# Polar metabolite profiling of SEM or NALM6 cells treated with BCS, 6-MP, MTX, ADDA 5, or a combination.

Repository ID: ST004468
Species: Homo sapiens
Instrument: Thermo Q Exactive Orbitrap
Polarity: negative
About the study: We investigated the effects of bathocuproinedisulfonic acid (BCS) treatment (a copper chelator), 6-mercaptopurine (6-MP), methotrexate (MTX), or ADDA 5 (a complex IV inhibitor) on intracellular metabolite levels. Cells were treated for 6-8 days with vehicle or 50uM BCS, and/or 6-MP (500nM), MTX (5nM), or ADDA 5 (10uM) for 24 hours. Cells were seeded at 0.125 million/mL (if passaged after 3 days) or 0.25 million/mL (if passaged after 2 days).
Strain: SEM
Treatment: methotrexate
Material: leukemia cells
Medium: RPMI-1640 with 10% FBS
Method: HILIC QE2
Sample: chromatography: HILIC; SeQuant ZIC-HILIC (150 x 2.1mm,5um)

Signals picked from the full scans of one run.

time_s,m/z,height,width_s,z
253,257.939,2.0e6,5,-
253,155.977,1.7e6,16,-
253,136.005,1.6e6,10,-
253,167.006,1.4e6,9,-
253,151.995,1.4e6,12,-
253,352.981,1.3e6,9,-
253,258.020,1.1e6,7,-
253,173.008,1.0e6,12,-
253,224.998,1.0e6,4,-
253,319.970,8.6e5,8,-
253,126.987,7.8e5,6,-
253,406.017,7.2e5,6,-
254,257.868,2.7e6,5,-
254,394.750,1.1e6,3,-
254,395.015,1.0e6,4,-
255,129.021,2.4e6,10,-
255,200.975,2.1e6,6,-
255,198.987,9.7e5,10,-
255,134.049,9.2e5,9,-
255,153.008,8.2e5,9,-
256,492.932,3.0e6,5,-
256,394.762,2.1e6,5,-
256,306.847,7.5e5,7,-
256,335.016,6.8e5,16,-
256,286.971,5.0e5,10,-
256,245.040,2.8e5,6,-
256,256.974,3.1e6,6,-
256,258.998,1.9e6,13,-
256,153.068,1.8e6,12,-
256,382.947,1.3e6,21,-
256,261.958,8.0e5,14,-
256,244.007,7.7e5,9,-
256,260.090,7.0e5,8,-
257,259.969,2.7e6,7,-
257,259.871,8.0e5,13,-
258,141.986,1.2e6,10,-
258,123.992,6.8e5,10,-
259,156.960,2.8e6,26,-
259,259.972,2.6e6,7,-
259,247.977,1.7e6,13,-
259,139.030,1.0e6,14,-
259,175.976,9.0e5,6,-
259,379.978,6.3e5,6,-
259,197.007,6.2e5,6,-
259,230.080,4.3e5,5,-
260,395.172,2.7e6,3,-
260,394.753,2.4e6,6,-
260,340.953,9.4e5,9,-
260,275.013,7.1e5,9,-
260,274.000,2.3e6,11,-
260,207.983,1.9e6,14,-
260,189.980,1.3e6,12,-
260,261.990,1.1e6,13,-
260,178.988,9.5e5,13,-
260,260.095,8.3e5,8,-
260,205.983,6.9e5,6,-
260,132.004,6.1e5,6,-
262,277.995,2.8e6,6,-
262,822.912,2.6e6,6,-
262,257.955,2.5e6,9,-
262,258.011,2.0e6,16,-
262,257.938,1.1e6,5,-
263,123.016,1.3e6,6,-
263,201.997,1.1e6,6,-
263,122.026,1.0e6,7,-
263,173.027,8.1e5,10,-
265,228.997,2.1e6,5,-
265,258.024,1.8e6,7,-
265,262.982,1.4e6,9,-
265,126.987,1.0e6,9,-
265,259.094,9.7e5,16,-
266,215.988,2.2e6,12,-
266,164.019,2.2e6,22,-
266,128.965,1.6e6,7,-
266,306.962,1.3e6,6,-
266,259.963,1.3e6,9,-
266,286.971,9.7e5,4,-
266,310.985,7.5e5,12,-
267,261.217,3.0e6,10,-
267,307.124,7.1e5,5,-
268,183.972,2.5e6,6,-
268,154.997,1.9e6,13,-
268,155.968,1.8e6,20,-
268,233.977,1.7e6,6,-
268,229.999,1.6e6,10,-
268,306.843,1.6e6,10,-
268,261.949,1.5e6,6,-
268,76.748,1.1e6,10,-
268,218.975,1.1e6,7,-
268,272.002,1.1e6,6,-
268,199.991,9.6e5,13,-
268,153.947,8.3e5,6,-
269,307.000,3.0e6,20,-
269,246.985,2.3e6,6,-
269,307.009,1.7e6,6,-
269,242.005,1.5e6,6,-
269,394.884,9.7e5,7,-
269,339.961,9.0e5,3,-
269,263.972,7.5e5,12,-
270,395.940,1.7e6,9,-
272,395.007,2.0e6,32,-
272,82.996,2.5e6,13,-
273,227.011,9.2e5,4,-
275,262.982,2.7e6,8,-
275,139.987,2.7e6,65,-
275,168.047,2.7e6,22,-
275,138.970,2.7e6,22,-
275,173.008,2.3e6,23,-
275,247.977,2.1e6,19,-
275,167.989,1.9e6,6,-
275,76.748,1.5e6,17,-
275,289.982,1.4e6,7,-
275,426.953,1.4e6,10,-
275,307.129,1.3e6,20,-
275,175.976,1.2e6,14,-
275,319.970,1.1e6,9,-
275,139.030,1.1e6,9,-
275,382.947,9.0e5,7,-
276,475.002,2.5e6,7,-
276,153.989,2.1e6,7,-
276,242.005,2.0e6,7,-
276,108.005,1.9e6,22,-
276,230.995,1.6e6,5,-
276,352.981,1.3e6,16,-
276,262.977,1.1e6,9,-
276,230.975,1.1e6,3,-
277,261.223,9.7e5,9,-
278,164.019,2.9e6,20,-
278,207.983,2.9e6,25,-
278,87.996,2.7e6,4,-
278,176.985,2.6e6,33,-
278,198.015,2.2e6,22,-
278,306.842,2.0e6,6,-
278,259.965,2.0e6,6,-
278,241.974,1.8e6,4,-
278,626.954,1.6e6,6,-
278,261.990,1.5e6,6,-
278,153.947,1.3e6,6,-
278,146.008,1.2e6,6,-
278,309.993,1.2e6,10,-
278,244.007,1.0e6,6,-
278,229.895,9.5e5,5,-
279,228.997,3.0e6,7,-
279,229.999,2.0e6,5,-
279,200.984,1.7e6,9,-
279,176.018,1.7e6,20,-
279,310.977,1.7e6,17,-
279,305.978,1.4e6,22,-
279,302.014,6.7e5,9,-
282,257.951,1.7e6,9,-
282,155.977,1.5e6,13,-
283,410.960,2.9e6,7,-
284,260.969,2.9e6,10,-
284,212.018,2.7e6,45,-
284,274.000,2.6e6,12,-
284,140.991,1.6e6,12,-
284,307.130,1.3e6,8,-
284,260.090,9.5e5,6,-
284,310.985,7.6e5,9,-
285,257.955,3.0e6,12,-
285,246.985,2.4e6,10,-
285,189.980,2.4e6,23,-
285,229.999,2.2e6,3,-
285,235.978,2.1e6,30,-
285,259.966,1.8e6,8,-
285,80.965,1.3e6,7,-
285,175.976,1.2e6,6,-
285,335.016,1.2e6,18,-
286,398.956,2.7e6,16,-
286,406.017,8.8e5,5,-
286,184.023,2.9e6,19,-
286,205.975,2.8e6,33,-
286,243.985,2.1e6,7,-
286,139.995,1.8e6,6,-
286,151.995,1.7e6,16,-
286,233.977,1.5e6,9,-
286,126.987,1.5e6,9,-
286,259.095,1.3e6,5,-
286,246.969,1.0e6,13,-
286,258.874,1.0e6,14,-
288,395.015,1.6e6,25,-
288,275.012,1.4e6,7,-
288,286.971,9.1e5,14,-
288,230.995,1.2e6,4,-
289,261.224,8.3e5,6,-
289,243.990,2.9e6,3,-
289,139.024,2.9e6,23,-
289,167.990,2.2e6,7,-
289,228.009,1.8e6,9,-
289,138.944,1.5e6,36,-
290,395.179,3.0e6,5,-
291,258.998,2.5e6,4,-
291,260.097,9.8e5,5,-
291,230.974,5.6e5,6,-
292,153.989,1.9e6,12,-
295,275.013,7.5e5,4,-
297,258.999,2.6e6,4,-
297,138.993,2.6e6,13,-
297,198.015,2.5e6,9,-
297,184.023,2.4e6,10,-
